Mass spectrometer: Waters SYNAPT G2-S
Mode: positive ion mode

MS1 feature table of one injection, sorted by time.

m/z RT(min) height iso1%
237.159 8.79 1.0e3 -
310.168 8.79 7.4e2 -
241.082 8.79 6.1e2 -
382.198 8.79 5.8e2 -
255.100 8.80 1.0e3 -
610.281 8.80 8.8e2 39
258.109 8.80 8.0e2 -
275.134 8.80 6.8e2 -
553.258 8.80 5.4e2 -
533.216 8.80 4.9e2 -
514.080 8.82 1.4e3 23
270.064 8.82 9.4e2 -
543.238 8.82 8.2e2 37
212.092 8.82 6.4e2 -
198.076 8.82 6.0e2 -
231.097 8.84 2.0e3 -
217.082 8.84 1.7e3 -
144.065 8.84 1.3e3 -
284.084 8.84 1.2e3 -
262.103 8.84 1.0e3 -
244.093 8.84 6.5e2 -
322.149 8.84 6.2e2 -
236.149 8.84 5.2e2 -
208.169 8.84 5.2e2 -
247.093 8.84 5.0e2 -
353.154 8.84 4.6e2 -
235.092 8.86 1.2e3 -
173.055 8.86 9.6e2 -
260.075 8.86 7.6e2 -
739.262 8.86 6.4e2 -
372.150 8.86 4.8e2 -
295.150 8.87 2.4e3 -
151.983 8.87 1.7e3 -
342.140 8.87 1.3e3 -
254.149 8.87 1.2e3 -
240.268 8.87 9.4e2 -
259.128 8.87 9.3e2 -
289.150 8.87 8.9e2 -
505.173 8.87 6.5e2 -
247.091 8.87 5.4e2 -
254.077 8.90 2.3e3 -
133.097 8.90 2.2e3 -
253.092 8.90 1.6e3 -
685.202 8.90 1.6e3 -
158.092 8.90 1.5e3 -
115.086 8.90 1.3e3 -
213.048 8.90 1.0e3 -
156.077 8.90 7.9e2 -
745.202 8.90 7.9e2 -
122.026 8.90 7.7e2 -
242.077 8.90 7.2e2 -
195.025 8.90 6.9e2 -
284.080 8.90 6.8e2 -
110.071 8.90 5.8e2 -
277.139 8.90 5.7e2 -
259.141 8.90 5.7e2 -
276.143 8.90 5.5e2 -
126.102 8.90 4.9e2 -
145.049 8.92 2.5e3 10
260.087 8.92 2.3e3 -
274.102 8.92 2.3e3 17
278.123 8.92 2.0e3 -
568.151 8.92 1.3e3 -
127.039 8.92 1.1e3 -
278.087 8.92 1.1e3 -
243.098 8.92 1.0e3 -
256.092 8.92 1.0e3 -
504.191 8.92 8.5e2 -
236.055 8.92 7.4e2 -
289.092 8.92 7.1e2 -
375.222 8.92 7.1e2 -
279.092 8.92 6.5e2 -
228.171 8.92 6.4e2 -
208.061 8.92 5.9e2 -
254.065 8.92 5.7e2 -
762.210 8.92 4.9e2 -
114.066 8.94 1.9e3 -
348.070 8.94 1.1e3 -
354.140 8.94 1.0e3 -
225.087 8.94 9.1e2 -
347.154 8.94 8.8e2 -
527.195 8.94 8.3e2 -
146.045 8.94 7.4e2 -
515.142 8.94 7.2e2 -
321.081 8.94 6.0e2 -
364.062 8.95 1.5e3 14
712.950 8.97 9.6e2 -
765.989 8.97 7.7e2 -
767.969 8.97 5.3e2 -
190.048 8.97 5.2e2 -
230.995 8.99 1.2e3 -
708.496 8.99 1.1e3 45
250.018 8.99 1.0e3 -
787.587 8.99 1.0e3 39
460.981 8.99 1.0e3 -
690.968 8.99 8.8e2 -
766.993 8.99 7.2e2 140
536.006 8.99 7.0e2 -
650.995 8.99 6.9e2 -
345.988 8.99 6.2e2 -
